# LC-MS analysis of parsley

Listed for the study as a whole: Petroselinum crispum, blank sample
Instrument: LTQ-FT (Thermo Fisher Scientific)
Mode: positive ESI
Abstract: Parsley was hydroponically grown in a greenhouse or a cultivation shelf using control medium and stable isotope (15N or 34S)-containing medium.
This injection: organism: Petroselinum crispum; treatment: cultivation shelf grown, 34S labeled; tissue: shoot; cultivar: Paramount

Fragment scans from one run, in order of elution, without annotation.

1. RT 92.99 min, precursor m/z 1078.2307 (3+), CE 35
407.655:25
477.692:35
576.192:65
735.544:54
798.330:17
830.316:72
940.133:34
963.411:22
986.638:49
1031.953:56
1042.916:72
1043.697:19
1060.378:100
1256.858:53
1356.447:67
1400.331:27
1470.941:32
1711.727:21

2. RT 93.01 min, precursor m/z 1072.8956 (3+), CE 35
383.487:55
404.402:31
456.267:24
656.398:27
661.156:44
729.032:58
729.745:33
867.418:26
885.322:32
941.781:28
943.806:42
960.632:59
975.718:26
984.680:37
1012.107:32
1054.570:78
1055.686:100
1057.026:35

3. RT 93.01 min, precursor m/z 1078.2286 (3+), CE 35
448.206:61
521.364:47
588.622:65
758.922:50
822.073:51
838.736:36
854.639:55
859.409:35
886.641:38
903.677:100
966.530:44
974.881:53
1002.407:49
1042.781:53
1060.780:95
1145.972:57
1292.605:45
1667.835:42

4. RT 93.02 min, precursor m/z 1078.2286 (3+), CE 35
479.375:45
491.451:32
653.758:56
761.840:56
771.279:32
777.557:35
810.281:44
826.240:27
851.528:34
963.372:28
990.903:33
1023.719:28
1028.646:28
1042.266:36
1047.453:42
1059.837:100
1130.018:41
1258.859:33

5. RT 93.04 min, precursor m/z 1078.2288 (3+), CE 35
663.034:49
768.885:69
800.892:75
835.825:55
841.602:79
920.489:50
947.195:86
974.375:46
979.997:47
983.768:51
991.582:49
1011.662:86
1017.442:71
1033.866:50
1035.761:80
1050.696:42
1060.714:100
1061.982:46

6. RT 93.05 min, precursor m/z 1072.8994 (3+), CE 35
393.193:41
457.597:44
458.451:32
545.601:51
571.554:24
591.388:27
628.248:27
669.541:33
818.852:25
925.830:70
938.750:32
942.543:55
960.658:100
961.323:30
1011.631:24
1017.281:31
1054.635:34
1055.826:75

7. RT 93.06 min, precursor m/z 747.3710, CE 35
352.196:18
409.245:29
452.755:18
469.202:18
519.353:41
533.495:21
547.335:35
584.222:63
587.523:22
605.413:51
686.342:25
687.440:25
701.801:38
715.557:22
719.436:23
728.492:100
729.443:85
730.412:25

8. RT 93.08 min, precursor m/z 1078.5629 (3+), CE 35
537.372:93
640.163:95
658.819:100
675.773:76
811.427:65
866.639:53
894.946:99
989.882:77
994.601:41
1002.485:86
1016.926:45
1031.939:100
1032.810:54
1043.968:42
1050.144:73
1059.304:61
1061.026:40
1098.575:41

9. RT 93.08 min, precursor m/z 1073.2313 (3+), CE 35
481.034:47
488.437:41
529.543:36
567.000:29
597.832:39
764.409:52
798.704:45
874.861:39
885.606:34
898.879:28
921.850:48
943.962:42
961.103:39
1027.246:75
1027.980:29
1036.460:92
1040.524:29
1054.920:100

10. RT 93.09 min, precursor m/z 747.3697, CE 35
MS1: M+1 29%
370.392:28
434.298:40
437.235:28
452.399:31
469.165:100
491.575:52
503.746:37
519.425:87
535.274:42
547.999:64
559.795:36
575.749:37
583.547:51
584.698:99
687.807:30
714.607:32
728.468:83
729.466:87

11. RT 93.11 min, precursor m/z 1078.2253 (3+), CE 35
530.987:43
668.285:100
686.799:46
691.732:59
742.932:98
808.483:47
815.776:41
887.294:74
889.696:57
901.552:48
924.311:98
944.317:80
944.922:88
975.243:43
1015.887:71
1031.998:54
1059.683:53
1060.959:86

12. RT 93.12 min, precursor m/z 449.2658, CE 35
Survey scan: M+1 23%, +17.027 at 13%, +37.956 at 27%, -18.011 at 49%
169.075:3
245.239:12
263.216:5
315.193:4
331.237:4
333.362:7
337.398:15
347.428:4
357.172:4
375.183:4
391.102:9
403.299:3
405.296:6
407.205:4
413.295:4
421.348:3
431.292:100
432.395:4

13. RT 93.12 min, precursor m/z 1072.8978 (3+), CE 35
449.019:64
492.355:43
540.378:70
553.637:44
660.745:55
687.606:54
747.600:51
826.603:49
844.882:38
923.809:63
960.963:91
1012.736:46
1017.696:36
1029.043:44
1054.965:100
1055.717:52
1196.390:53
1471.022:58

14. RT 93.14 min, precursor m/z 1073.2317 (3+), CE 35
363.275:35
497.513:25
543.555:17
664.544:18
713.497:24
720.801:21
724.656:31
788.583:16
909.426:23
910.252:16
929.511:18
940.862:21
944.684:15
989.682:18
1010.089:19
1038.955:20
1054.457:36
1055.637:100

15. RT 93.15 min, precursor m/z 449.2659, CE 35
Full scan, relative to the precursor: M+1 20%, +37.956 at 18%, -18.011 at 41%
169.064:3
251.049:3
263.025:3
307.305:2
333.364:2
335.192:2
337.392:19
361.337:6
387.424:4
389.383:3
391.341:7
403.203:5
413.158:5
419.993:2
421.470:3
431.238:100

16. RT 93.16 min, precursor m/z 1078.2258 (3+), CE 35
375.379:17
523.400:23
612.222:17
621.719:23
679.523:45
680.645:24
765.724:17
825.190:17
926.743:36
955.689:18
962.724:17
974.045:15
1015.505:19
1059.683:47
1060.886:35
1078.226:100
1565.731:14
1587.370:15

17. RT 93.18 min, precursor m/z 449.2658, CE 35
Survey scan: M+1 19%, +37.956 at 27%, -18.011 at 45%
169.005:3
187.083:2
211.137:2
245.245:4
263.203:2
287.222:3
315.223:2
317.217:2
319.218:4
337.292:13
375.335:3
377.223:4
389.374:5
391.187:9
403.284:4
413.204:3
431.240:100

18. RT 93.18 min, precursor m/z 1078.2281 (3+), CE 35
408.738:92
623.867:100
707.589:35
751.766:25
758.405:45
802.846:34
813.458:28
906.217:25
922.802:28
955.970:30
961.092:39
975.872:74
992.318:40
1032.080:59
1034.914:29
1059.516:53
1060.701:67
1062.056:32

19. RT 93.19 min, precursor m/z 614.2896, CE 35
271.216:11
276.875:16
289.354:10
396.172:11
419.375:10
429.182:10
439.359:11
484.485:12
525.412:12
546.167:10
553.403:53
569.043:14
577.559:10
578.889:9
581.471:11
595.425:100
596.384:52
597.272:15

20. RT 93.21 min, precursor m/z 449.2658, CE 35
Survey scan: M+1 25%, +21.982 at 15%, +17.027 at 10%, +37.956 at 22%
169.005:4
245.187:3
261.040:3
263.270:4
279.017:4
287.083:3
293.069:3
333.281:4
337.334:21
361.222:4
389.214:8
390.207:3
391.272:9
405.442:3
413.299:6
417.252:4
420.723:4
431.279:100

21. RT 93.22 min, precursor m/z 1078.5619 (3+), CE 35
351.778:65
682.506:27
721.410:44
775.816:54
795.761:28
809.790:38
828.723:30
830.614:53
935.693:78
951.585:32
989.504:67
991.962:100
1006.897:87
1017.865:28
1018.811:37
1033.960:38
1054.065:40
1059.694:66

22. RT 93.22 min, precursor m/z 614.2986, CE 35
227.277:19
277.212:17
359.436:21
365.400:21
395.259:16
397.250:16
418.411:14
521.459:32
528.635:15
553.446:39
554.361:17
555.238:16
557.446:14
567.767:45
581.625:15
595.511:96
596.455:100
597.312:37

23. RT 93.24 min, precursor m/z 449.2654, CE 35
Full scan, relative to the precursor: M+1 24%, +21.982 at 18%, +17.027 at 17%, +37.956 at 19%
169.019:6
195.160:2
245.174:6
263.076:3
337.373:17
345.113:4
351.336:3
361.222:5
375.258:3
387.328:2
389.441:5
391.276:7
420.427:3
429.373:2
430.392:10
431.303:100
432.269:2
433.040:3

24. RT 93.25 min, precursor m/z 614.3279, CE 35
211.060:13
253.077:11
265.091:10
371.249:12
486.658:13
521.749:25
539.226:14
540.236:18
547.610:10
553.363:45
556.810:21
567.634:17
568.501:13
578.358:17
585.661:13
595.577:100
596.562:49
597.406:22

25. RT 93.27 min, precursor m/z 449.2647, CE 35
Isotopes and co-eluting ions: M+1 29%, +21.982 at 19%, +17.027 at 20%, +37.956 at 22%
245.260:8
277.092:4
279.281:4
287.052:6
301.166:4
309.311:6
350.949:4
361.256:6
362.944:4
389.334:17
391.425:13
393.311:3
411.289:4
413.353:4
420.492:4
430.692:44
431.324:100
432.273:4

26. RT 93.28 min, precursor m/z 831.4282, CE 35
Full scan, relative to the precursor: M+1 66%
503.513:13
523.754:16
570.332:13
575.185:15
581.277:23
667.314:17
684.498:18
687.343:24
704.634:13
731.622:14
748.561:20
771.814:15
773.620:22
785.716:15
798.675:19
799.627:49
812.455:71
813.544:100

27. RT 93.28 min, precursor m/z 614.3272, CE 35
227.141:60
237.174:14
313.309:11
381.359:17
390.320:13
396.366:18
415.303:29
417.371:11
477.651:23
525.413:24
539.630:13
551.381:11
553.381:40
554.419:21
577.471:14
595.436:96
596.480:100
597.379:63

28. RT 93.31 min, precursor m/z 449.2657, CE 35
169.101:3
283.080:3
287.054:6
327.253:2
333.326:3
337.343:19
373.382:3
389.304:11
390.318:3
391.345:9
403.388:6
405.445:3
413.311:4
417.192:3
420.677:5
421.452:3
430.489:36
431.332:100

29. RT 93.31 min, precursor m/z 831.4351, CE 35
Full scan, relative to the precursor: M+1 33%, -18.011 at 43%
330.293:14
347.162:14
507.318:24
659.560:30
667.247:32
679.610:14
706.826:14
715.790:13
741.268:13
743.328:15
745.704:28
757.462:32
771.563:13
794.579:19
799.772:59
812.523:100
813.556:89
816.754:18

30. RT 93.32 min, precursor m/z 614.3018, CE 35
227.200:42
317.089:16
395.216:13
477.395:19
481.538:19
495.575:16
515.599:16
521.369:20
525.424:24
539.505:13
553.413:57
568.713:25
578.012:34
581.453:13
585.485:16
595.516:100
596.496:76
597.479:30

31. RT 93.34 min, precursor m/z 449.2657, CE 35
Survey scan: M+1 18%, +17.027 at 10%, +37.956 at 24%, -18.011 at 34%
169.099:3
263.248:5
266.248:3
277.239:3
305.372:3
318.987:5
333.794:3
334.787:4
337.390:10
385.194:3
389.397:4
390.442:3
391.318:4
398.942:3
403.458:3
413.339:5
430.443:11
431.269:100

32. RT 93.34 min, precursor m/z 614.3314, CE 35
227.164:63
325.376:11
333.317:13
347.349:14
368.082:11
465.377:12
501.368:14
515.546:12
552.612:18
553.423:24
567.356:16
568.288:26
569.319:16
581.473:11
582.449:14
595.434:100
596.465:78
597.346:51

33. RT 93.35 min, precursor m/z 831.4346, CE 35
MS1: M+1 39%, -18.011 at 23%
315.264:9
319.160:8
505.106:10
507.321:13
561.450:16
574.277:14
581.492:13
668.425:11
675.554:16
702.640:11
712.397:11
724.560:8
745.869:23
758.539:13
773.595:10
799.617:23
812.643:100
813.700:20

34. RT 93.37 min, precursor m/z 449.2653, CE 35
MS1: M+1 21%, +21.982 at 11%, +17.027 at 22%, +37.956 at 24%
168.973:8
231.169:3
261.253:3
277.211:3
284.180:4
285.279:6
337.331:19
347.346:5
361.285:4
375.462:5
386.281:4
389.373:5
390.371:4
391.322:9
403.488:5
413.264:11
430.691:68
431.355:100

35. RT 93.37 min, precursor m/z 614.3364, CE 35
227.151:49
332.831:11
396.047:9
425.264:13
441.290:9
479.405:11
525.561:10
547.475:14
553.434:42
555.624:15
568.464:12
569.488:14
570.664:15
577.758:11
581.416:21
595.437:100
596.367:65
597.331:62

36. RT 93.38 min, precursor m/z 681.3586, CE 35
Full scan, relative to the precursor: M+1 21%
258.163:5
286.206:12
289.358:4
301.191:100
309.777:5
421.384:5
433.253:4
463.176:9
505.340:3
509.362:6
539.503:5
549.176:48
620.942:6
621.761:6
637.133:9
645.060:4
662.865:7
663.609:8

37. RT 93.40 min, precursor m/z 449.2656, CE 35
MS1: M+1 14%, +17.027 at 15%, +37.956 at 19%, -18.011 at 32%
245.222:3
263.232:5
279.290:4
313.837:4
333.265:3
347.407:6
361.127:6
387.368:4
389.457:5
390.313:4
391.418:9
403.392:5
405.246:3
412.978:4
430.491:14
431.204:100
432.112:3
433.076:3

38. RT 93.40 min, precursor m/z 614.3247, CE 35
281.213:12
351.074:13
396.224:15
417.258:13
423.321:15
441.341:13
525.315:14
533.763:16
550.540:16
553.485:52
567.535:17
568.565:19
578.107:20
579.142:20
580.865:21
595.414:100
596.378:72
597.463:65

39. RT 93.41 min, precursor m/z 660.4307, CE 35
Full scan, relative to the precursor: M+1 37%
309.249:23
339.228:25
373.158:40
424.243:26
463.437:70
516.406:44
519.520:82
542.479:25
552.757:21
601.631:66
614.033:23
617.162:22
624.535:25
628.206:32
629.430:22
641.660:100
642.523:93
643.245:70

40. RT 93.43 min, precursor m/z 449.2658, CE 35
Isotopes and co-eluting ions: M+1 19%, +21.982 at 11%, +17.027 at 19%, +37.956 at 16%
169.048:6
187.102:5
261.126:4
263.282:7
265.287:4
266.035:5
277.258:4
284.198:7
291.710:4
337.339:13
345.103:4
361.209:9
389.329:7
390.813:5
403.432:6
412.775:3
417.154:3
431.264:100

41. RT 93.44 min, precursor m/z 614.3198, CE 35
222.218:10
227.276:100
307.197:12
396.470:16
397.354:10
432.924:9
455.324:11
521.200:19
539.247:11
553.380:67
554.393:13
555.473:17
557.294:11
567.905:13
581.183:13
595.349:88
596.475:63
597.342:92

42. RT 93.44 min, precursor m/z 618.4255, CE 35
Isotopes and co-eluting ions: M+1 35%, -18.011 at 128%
221.081:20
247.101:11
306.956:25
352.994:11
365.448:12
383.446:11
419.376:19
431.262:15
525.542:15
526.510:11
559.415:12
563.560:10
575.516:11
581.712:17
582.522:38
599.603:100
600.594:68
601.457:39

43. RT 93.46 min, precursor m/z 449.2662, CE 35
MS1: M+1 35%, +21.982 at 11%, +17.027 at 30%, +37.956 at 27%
169.109:7
263.246:4
264.997:4
269.157:4
284.154:4
287.208:4
315.205:4
337.366:17
359.325:4
361.221:7
375.326:6
389.394:7
391.427:10
403.168:7
413.340:4
430.461:16
431.364:100
432.476:6

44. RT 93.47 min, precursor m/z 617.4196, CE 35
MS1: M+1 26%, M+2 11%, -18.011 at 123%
207.154:10
221.144:24
225.202:11
285.257:11
307.237:12
353.115:9
419.460:28
431.404:17
432.331:13
525.425:13
526.461:12
559.674:11
571.386:10
581.449:14
582.583:20
599.535:100
600.446:82
601.299:39

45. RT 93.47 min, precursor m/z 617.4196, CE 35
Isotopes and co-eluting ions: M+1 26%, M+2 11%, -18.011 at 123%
221.166:9
233.200:7
271.019:6
299.358:7
307.061:23
315.079:7
353.157:11
417.342:7
431.390:29
515.374:8
525.386:14
559.579:13
561.304:17
571.213:11
573.465:7
581.606:12
598.539:40
599.571:100

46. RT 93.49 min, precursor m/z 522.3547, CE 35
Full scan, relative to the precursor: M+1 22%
184.104:29
504.444:100

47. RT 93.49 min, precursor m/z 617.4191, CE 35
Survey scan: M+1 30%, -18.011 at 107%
221.068:12
235.102:9
286.994:6
307.078:18
431.333:13
443.432:9
499.445:7
524.542:14
525.507:12
555.589:6
559.572:9
561.274:10
570.722:6
571.504:6
572.297:6
581.611:17
598.645:34
599.538:100

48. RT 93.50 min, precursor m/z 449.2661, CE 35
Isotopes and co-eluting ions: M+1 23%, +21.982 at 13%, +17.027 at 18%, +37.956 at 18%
169.074:8
234.236:4
245.264:3
265.325:6
277.170:4
284.270:4
337.271:8
373.433:6
387.706:3
389.440:7
390.420:3
391.365:12
403.418:4
413.359:7
417.192:3
421.309:4
430.724:45
431.413:100

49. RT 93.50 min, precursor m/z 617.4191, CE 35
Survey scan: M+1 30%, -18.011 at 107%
221.082:14
225.278:11
271.260:9
275.246:9
287.269:11
307.195:13
364.298:8
377.384:8
431.289:16
432.460:10
445.495:8
525.557:12
571.940:8
581.485:13
582.403:21
599.409:100
600.487:72
601.441:38

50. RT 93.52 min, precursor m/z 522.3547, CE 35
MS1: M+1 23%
184.021:34
503.934:8
504.536:100

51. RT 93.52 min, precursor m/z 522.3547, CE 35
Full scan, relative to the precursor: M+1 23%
184.042:41
185.036:5
504.425:100
505.435:72

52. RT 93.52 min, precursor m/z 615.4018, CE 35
207.123:6
221.113:12
247.229:11
291.217:6
307.069:18
311.097:8
365.105:7
373.273:9
389.346:6
431.178:14
515.360:6
523.487:9
525.500:10
559.193:10
571.314:12
581.460:9
598.499:28
599.518:100

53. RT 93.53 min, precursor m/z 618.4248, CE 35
221.216:17
287.301:10
299.154:8
307.185:12
352.854:10
375.352:9
379.303:10
391.256:12
419.515:11
431.401:14
432.437:11
515.478:8
525.508:18
581.412:9
582.598:29
599.515:100
600.491:62
601.341:29

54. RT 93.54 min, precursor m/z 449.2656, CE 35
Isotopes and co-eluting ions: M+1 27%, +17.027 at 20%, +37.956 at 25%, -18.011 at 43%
219.271:3
221.098:3
234.223:3
245.265:3
266.967:3
333.330:3
337.375:15
347.257:5
375.141:4
387.398:3
389.321:6
391.264:6
399.698:3
413.406:5
417.020:5
420.994:5
430.522:22
431.239:100

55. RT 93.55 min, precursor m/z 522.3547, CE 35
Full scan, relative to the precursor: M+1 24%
184.022:29
504.426:100

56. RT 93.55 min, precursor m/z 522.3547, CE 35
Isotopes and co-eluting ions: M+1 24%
184.053:53
185.122:5
504.456:95
505.420:100

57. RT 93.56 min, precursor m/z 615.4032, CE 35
221.112:6
225.183:6
263.295:6
307.131:17
323.023:7
325.240:6
374.887:6
391.365:10
431.461:20
499.460:7
525.486:11
557.408:5
558.510:6
559.408:10
580.773:7
581.619:12
598.617:31
599.539:100

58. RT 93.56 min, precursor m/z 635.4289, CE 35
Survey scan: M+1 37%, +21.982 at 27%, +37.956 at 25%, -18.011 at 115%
225.133:17
299.317:19
319.258:12
326.733:13
435.337:13
508.508:14
533.519:13
547.534:12
561.423:16
573.627:12
575.411:31
579.061:15
588.773:21
590.835:14
598.943:14
616.601:87
617.440:100
618.535:22

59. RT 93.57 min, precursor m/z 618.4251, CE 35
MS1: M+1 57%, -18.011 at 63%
181.001:9
221.148:19
225.195:8
233.239:9
263.191:8
347.331:10
391.279:8
419.480:12
431.525:21
525.543:14
559.668:10
564.549:11
575.620:8
581.474:15
582.488:21
599.438:100
600.468:67
601.269:32

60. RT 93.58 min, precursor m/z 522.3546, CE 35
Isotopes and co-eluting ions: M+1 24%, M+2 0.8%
184.095:30
504.475:100

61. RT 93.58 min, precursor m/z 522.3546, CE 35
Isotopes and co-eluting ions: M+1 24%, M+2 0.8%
184.030:51
185.142:4
504.442:100
505.454:79

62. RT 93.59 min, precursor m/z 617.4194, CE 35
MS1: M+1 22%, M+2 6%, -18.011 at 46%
221.130:5
261.220:6
263.103:6
287.333:6
307.299:6
311.334:5
353.095:5
377.229:8
391.461:5
431.433:17
499.327:5
524.525:7
525.616:6
559.458:8
571.456:8
581.188:10
598.564:22
599.457:100

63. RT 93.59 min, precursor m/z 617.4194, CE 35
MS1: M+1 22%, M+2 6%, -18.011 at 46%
209.227:8
221.136:15
225.202:8
299.261:8
307.086:7
365.426:9
383.338:9
409.372:8
414.397:8
431.351:17
525.402:9
559.621:15
560.752:10
581.497:10
582.589:24
599.464:100
600.447:62
601.317:14

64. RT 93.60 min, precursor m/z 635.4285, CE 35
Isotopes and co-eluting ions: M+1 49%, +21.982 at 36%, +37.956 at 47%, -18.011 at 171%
269.144:8
356.691:8
430.382:8
485.299:12
517.051:9
533.217:9
543.784:8
561.557:10
574.427:10
575.513:15
576.457:8
577.667:15
591.161:8
598.459:12
599.518:15
605.701:9
616.531:58
617.433:100

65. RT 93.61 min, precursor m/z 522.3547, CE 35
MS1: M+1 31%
183.991:26
504.401:100

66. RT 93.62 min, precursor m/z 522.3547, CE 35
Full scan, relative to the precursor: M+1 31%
184.038:45
185.022:5
504.411:100
505.444:73

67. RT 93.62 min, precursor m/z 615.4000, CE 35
221.153:10
222.934:6
263.289:8
307.199:13
355.292:7
377.350:6
391.349:7
431.303:25
443.476:6
471.449:6
523.486:6
524.507:7
525.569:5
559.446:12
561.304:7
581.473:18
598.778:32
599.529:100

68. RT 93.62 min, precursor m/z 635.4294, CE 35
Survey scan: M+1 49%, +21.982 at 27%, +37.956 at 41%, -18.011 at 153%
251.123:9
299.252:8
323.383:10
357.220:8
385.370:8
448.684:8
449.443:10
467.366:13
490.907:10
541.089:8
547.001:13
575.491:13
577.625:11
599.592:10
603.459:9
616.531:87
617.529:100
618.298:8

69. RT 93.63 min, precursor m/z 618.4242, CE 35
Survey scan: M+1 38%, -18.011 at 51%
209.093:9
221.058:11
237.223:8
299.298:7
311.237:12
331.338:8
377.337:7
414.452:7
419.498:6
431.433:22
432.448:9
525.607:9
559.539:19
581.428:18
582.525:28
599.492:100
600.459:65
601.408:10

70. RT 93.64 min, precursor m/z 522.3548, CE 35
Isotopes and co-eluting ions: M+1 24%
184.007:27
504.438:100

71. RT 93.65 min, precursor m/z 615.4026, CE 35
221.093:12
235.247:8
247.141:7
263.038:6
299.137:7
307.179:7
309.265:6
353.146:8
364.389:7
377.218:9
391.323:6
409.294:8
431.375:30
499.444:6
559.585:13
581.476:16
598.661:22
599.525:100

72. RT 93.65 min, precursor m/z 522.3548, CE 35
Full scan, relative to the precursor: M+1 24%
184.059:41
185.157:4
504.480:100
505.450:65

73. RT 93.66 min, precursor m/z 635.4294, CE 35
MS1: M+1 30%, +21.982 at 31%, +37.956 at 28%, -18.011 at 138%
229.250:10
381.299:14
447.338:10
503.303:18
547.504:13
561.129:17
573.633:12
574.782:18
575.614:13
576.554:11
589.449:10
591.242:14
598.487:27
599.671:20
603.565:15
616.552:84
617.378:100
618.161:12

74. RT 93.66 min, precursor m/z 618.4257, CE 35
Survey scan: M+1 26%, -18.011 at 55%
209.175:9
221.209:9
225.055:7
273.161:6
299.221:8
307.090:6
351.431:8
365.330:7
377.272:8
391.314:7
431.366:31
525.444:8
559.514:14
560.529:8
581.549:17
582.574:28
599.456:100
600.534:60
